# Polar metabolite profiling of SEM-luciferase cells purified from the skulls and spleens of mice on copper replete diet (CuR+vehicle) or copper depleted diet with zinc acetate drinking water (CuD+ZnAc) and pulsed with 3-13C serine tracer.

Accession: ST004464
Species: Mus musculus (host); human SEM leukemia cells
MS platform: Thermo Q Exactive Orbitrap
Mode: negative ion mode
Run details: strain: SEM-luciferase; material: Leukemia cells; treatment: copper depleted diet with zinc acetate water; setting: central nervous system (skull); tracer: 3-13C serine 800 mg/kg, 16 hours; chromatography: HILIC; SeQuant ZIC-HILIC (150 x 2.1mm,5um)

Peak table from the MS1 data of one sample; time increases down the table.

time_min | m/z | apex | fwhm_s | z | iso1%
9.56 | 283.068 | 2.5e5 | 8 | - | -
9.57 | 243.028 | 2.0e6 | 13 | - | -
9.57 | 523.074 | 1.1e6 | 15 | - | -
9.57 | 381.544 | 1.1e6 | 10 | 2 | 51
9.57 | 350.050 | 9.9e5 | 13 | - | -
9.57 | 369.023 | 7.1e5 | 16 | - | -
9.57 | 310.032 | 6.6e5 | 12 | - | -
9.57 | 294.180 | 3.5e5 | 47 | - | -
9.57 | 265.148 | 3.4e5 | 12 | - | -
9.57 | 185.969 | 3.2e5 | 25 | - | -
9.57 | 214.985 | 3.2e5 | 29 | - | -
9.57 | 275.980 | 2.7e5 | 29 | - | -
9.59 | 332.040 | 1.4e6 | 13 | - | -
9.59 | 292.021 | 1.4e6 | 13 | - | -
9.59 | 354.022 | 1.3e6 | 14 | - | -
9.59 | 481.041 | 8.1e5 | 15 | - | -
9.59 | 202.073 | 6.0e5 | 14 | - | -
9.59 | 454.573 | 5.4e5 | 20 | 2 | 41
9.59 | 231.051 | 4.8e5 | 15 | - | -
9.59 | 142.051 | 4.7e5 | 29 | - | -
9.59 | 199.171 | 3.3e5 | 59 | - | -
9.59 | 343.079 | 3.1e5 | 10 | - | -
9.59 | 451.052 | 2.6e5 | 9 | - | -
9.59 | 421.025 | 2.6e5 | 16 | - | -
9.61 | 323.078 | 9.0e5 | 16 | - | -
9.61 | 270.039 | 7.8e5 | 10 | - | -
9.61 | 288.050 | 7.2e5 | 10 | - | -
9.61 | 314.029 | 6.4e5 | 13 | - | -
9.61 | 116.035 | 5.6e5 | 47 | - | -
9.61 | 403.557 | 4.4e5 | 8 | - | -
9.61 | 589.012 | 4.4e5 | 10 | - | -
9.61 | 372.032 | 3.8e5 | 10 | - | -
9.61 | 121.041 | 3.2e5 | 22 | - | -
9.61 | 352.973 | 3.0e5 | 43 | - | -
9.61 | 140.056 | 3.0e5 | 17 | - | -
9.61 | 115.077 | 3.0e5 | 52 | - | -
9.61 | 426.046 | 2.6e5 | 10 | - | -
9.61 | 246.043 | 2.1e5 | 8 | - | -
9.63 | 275.125 | 2.0e6 | 13 | 1 | 17
9.63 | 100.041 | 1.5e6 | 33 | - | -
9.63 | 274.010 | 7.5e5 | 13 | - | -
9.63 | 495.042 | 5.4e5 | 9 | - | -
9.63 | 770.101 | 4.5e5 | 7 | 1 | 77
9.63 | 149.028 | 4.3e5 | 5 | - | -
9.63 | 365.010 | 3.1e5 | 13 | - | -
9.63 | 211.025 | 3.0e5 | 13 | - | -
9.63 | 116.072 | 2.5e5 | 73 | - | -
9.63 | 362.994 | 2.1e5 | 22 | - | -
9.65 | 267.074 | 2.0e6 | 15 | 1 | 27
9.65 | 399.043 | 1.1e6 | 15 | - | -
9.65 | 695.091 | 7.0e5 | 12 | 1 | 37
9.65 | 422.051 | 6.8e5 | 9 | - | -
9.65 | 275.014 | 4.7e5 | 68 | - | -
9.65 | 524.076 | 4.3e5 | 8 | - | -
9.65 | 165.029 | 4.2e5 | 14 | - | -
9.65 | 354.010 | 3.6e5 | 14 | - | -
9.65 | 263.041 | 3.2e5 | 20 | - | -
9.65 | 175.989 | 2.5e5 | 15 | - | -
9.65 | 78.960 | 2.2e5 | 6 | - | -
9.65 | 154.994 | 2.0e5 | 22 | - | -
9.67 | 444.033 | 1.0e6 | 12 | - | -
9.67 | 630.075 | 4.1e5 | 6 | - | -
9.67 | 417.053 | 4.1e5 | 14 | - | -
9.67 | 335.976 | 3.9e5 | 27 | - | -
9.67 | 201.041 | 3.3e5 | 31 | - | -
9.67 | 318.988 | 3.2e5 | 13 | - | -
9.67 | 231.028 | 3.1e5 | 10 | - | -
9.67 | 187.062 | 2.2e5 | 7 | - | -
9.67 | 214.049 | 1.8e5 | 9 | - | -
9.67 | 91.022 | 1.7e5 | 8 | - | -
9.69 | 228.997 | 1.7e6 | 14 | - | -
9.69 | 555.064 | 1.7e6 | 10 | 1 | 30
9.69 | 140.018 | 9.9e5 | 17 | - | -
9.69 | 175.033 | 7.9e5 | 24 | - | -
9.69 | 377.035 | 7.7e5 | 17 | - | -
9.69 | 316.045 | 5.8e5 | 12 | - | -
9.69 | 217.990 | 5.2e5 | 16 | - | -
9.69 | 755.077 | 4.4e5 | 15 | - | -
9.69 | 704.092 | 4.2e5 | 9 | - | -
9.69 | 440.999 | 3.0e5 | 21 | - | -
9.69 | 291.036 | 3.0e5 | 25 | - | -
9.69 | 335.017 | 2.4e5 | 62 | - | -
9.71 | 161.994 | 1.4e6 | 17 | - | -
9.71 | 370.017 | 7.6e5 | 12 | - | -
9.71 | 141.009 | 6.3e5 | 18 | - | -
9.71 | 149.028 | 5.0e5 | 8 | - | -
9.71 | 200.974 | 3.2e5 | 12 | - | -
9.71 | 180.005 | 3.2e5 | 18 | - | -
9.71 | 184.025 | 2.7e5 | 15 | - | -
9.71 | 82.030 | 2.2e5 | 10 | - | -
9.71 | 287.042 | 1.9e5 | 27 | - | -
9.73 | 415.038 | 1.3e6 | 13 | 1 | 16
9.73 | 154.981 | 6.7e5 | 18 | - | -
9.73 | 223.994 | 3.2e5 | 15 | - | -
9.73 | 179.992 | 3.0e5 | 16 | - | -
9.73 | 437.020 | 2.7e5 | 7 | - | -
9.73 | 304.017 | 2.4e5 | 7 | - | -
9.75 | 112.988 | 2.2e6 | 45 | - | -
9.75 | 338.027 | 4.6e5 | 16 | - | -
9.75 | 197.972 | 3.6e5 | 24 | - | -
9.75 | 140.057 | 2.7e5 | 9 | - | -
9.75 | 167.035 | 1.8e5 | 15 | - | -
9.77 | 80.965 | 1.6e6 | 16 | - | -
9.77 | 223.025 | 3.9e5 | 24 | - | -
9.77 | 201.052 | 3.7e5 | 10 | - | -
9.77 | 241.036 | 2.4e5 | 32 | - | -
9.79 | 578.961 | 1.6e6 | 32 | - | -
9.79 | 400.991 | 5.8e5 | 13 | - | -
9.79 | 183.013 | 3.9e5 | 27 | - | -
9.79 | 310.979 | 3.1e5 | 14 | - | -
9.79 | 269.213 | 2.9e5 | 32 | - | -
9.79 | 200.998 | 2.2e5 | 18 | - | -
9.80 | 219.979 | 1.9e6 | 22 | - | -
9.80 | 445.018 | 1.6e6 | 10 | 1 | 18
9.80 | 229.012 | 1.2e6 | 17 | - | -
9.80 | 200.021 | 3.4e5 | 56 | - | -
9.80 | 411.049 | 2.5e5 | 8 | - | -
9.80 | 427.042 | 1.9e5 | 8 | - | -
9.80 | 266.982 | 1.8e5 | 8 | - | -
9.82 | 185.009 | 5.7e5 | 49 | - | -
9.82 | 326.975 | 5.0e5 | 12 | - | -
9.82 | 153.991 | 4.2e5 | 15 | - | -
9.82 | 198.004 | 3.8e5 | 14 | - | -
9.82 | 379.009 | 3.6e5 | 13 | - | -
9.82 | 453.994 | 3.4e5 | 15 | - | -
9.82 | 715.984 | 3.2e5 | 7 | - | -
9.82 | 285.026 | 3.2e5 | 24 | - | -
9.82 | 265.148 | 3.0e5 | 22 | - | -
9.82 | 257.031 | 2.6e5 | 16 | - | -
9.82 | 248.979 | 2.2e5 | 9 | - | -
9.82 | 214.985 | 1.8e5 | 35 | - | -
9.84 | 259.971 | 2.4e6 | 15 | - | -
9.84 | 288.997 | 1.2e6 | 14 | - | -
9.84 | 335.966 | 7.6e5 | 14 | - | -
9.84 | 379.967 | 3.8e5 | 29 | - | -
9.84 | 230.968 | 2.9e5 | 13 | - | -
9.84 | 112.041 | 2.4e5 | 76 | - | -
9.84 | 168.031 | 2.4e5 | 32 | - | -
9.84 | 154.063 | 2.3e5 | 7 | - | -
9.84 | 196.062 | 2.2e5 | 51 | - | -
9.84 | 459.906 | 2.1e5 | 22 | - | -
9.84 | 381.971 | 1.4e5 | 8 | - | -
9.86 | 422.027 | 2.3e6 | 12 | - | -
9.86 | 424.043 | 1.5e6 | 14 | - | -
9.86 | 521.060 | 6.9e5 | 15 | - | -
9.86 | 602.989 | 6.2e5 | 18 | - | -
9.86 | 304.992 | 5.9e5 | 10 | - | -
9.86 | 132.947 | 5.7e5 | 20 | - | -
9.86 | 280.036 | 5.1e5 | 20 | - | -
9.86 | 579.964 | 3.6e5 | 28 | - | -
9.86 | 366.971 | 3.1e5 | 45 | - | -
9.86 | 493.065 | 2.8e5 | 14 | - | -
9.86 | 378.037 | 2.7e5 | 14 | - | -
9.86 | 476.986 | 2.7e5 | 6 | - | -
9.86 | 537.055 | 2.6e5 | 12 | - | -
9.86 | 477.070 | 2.5e5 | 8 | - | -
9.86 | 511.075 | 2.3e5 | 21 | - | -
9.86 | 139.023 | 1.6e5 | 14 | - | -
9.88 | 103.004 | 1.6e6 | 20 | - | -
9.88 | 357.948 | 1.2e6 | 12 | - | -
9.88 | 197.978 | 1.1e6 | 31 | - | -
9.88 | 174.947 | 1.0e6 | 21 | - | -
9.88 | 379.034 | 9.7e5 | 18 | - | -
9.88 | 198.918 | 9.7e5 | 18 | - | -
9.88 | 197.996 | 9.3e5 | 25 | - | -
9.88 | 273.002 | 8.0e5 | 16 | - | -
9.88 | 98.974 | 6.9e5 | 18 | - | -
9.88 | 307.008 | 5.7e5 | 14 | - | -
9.88 | 323.049 | 5.5e5 | 10 | - | -
9.88 | 136.950 | 4.8e5 | 35 | - | -
9.88 | 136.962 | 4.1e5 | 24 | - | -
9.88 | 433.944 | 3.3e5 | 12 | - | -
9.88 | 196.951 | 3.1e5 | 12 | - | -
9.88 | 574.963 | 2.9e5 | 8 | - | -
9.88 | 138.002 | 2.7e5 | 57 | - | -
9.88 | 304.983 | 2.7e5 | 7 | - | -
9.88 | 541.086 | 2.6e5 | 10 | - | -
9.88 | 531.920 | 1.9e5 | 12 | - | -
9.90 | 216.929 | 2.6e6 | 17 | - | -
9.90 | 88.988 | 1.4e6 | 59 | - | -
9.90 | 292.924 | 1.4e6 | 12 | - | -
9.90 | 314.906 | 1.4e6 | 14 | - | -
9.90 | 426.043 | 9.6e5 | 13 | - | -
9.90 | 393.050 | 6.0e5 | 22 | - | -
9.90 | 455.926 | 4.3e5 | 8 | - | -
9.90 | 580.957 | 3.3e5 | 18 | - | -
9.90 | 254.914 | 3.2e5 | 21 | - | -
9.90 | 672.941 | 3.1e5 | 9 | - | -
9.90 | 421.040 | 3.0e5 | 18 | - | -
9.90 | 279.073 | 2.3e5 | 16 | - | -
9.90 | 112.004 | 2.2e5 | 36 | - | -
9.90 | 202.036 | 2.2e5 | 12 | - | -
9.90 | 334.881 | 2.1e5 | 8 | - | -
9.92 | 158.926 | 8.9e5 | 14 | - | -
9.92 | 96.967 | 4.7e5 | 8 | - | -
9.92 | 294.984 | 3.5e5 | 25 | - | -
9.92 | 205.036 | 2.0e5 | 10 | - | -
9.92 | 178.941 | 1.7e5 | 8 | - | -
9.94 | 420.023 | 1.2e6 | 10 | - | -
9.94 | 118.952 | 1.1e6 | 29 | - | -
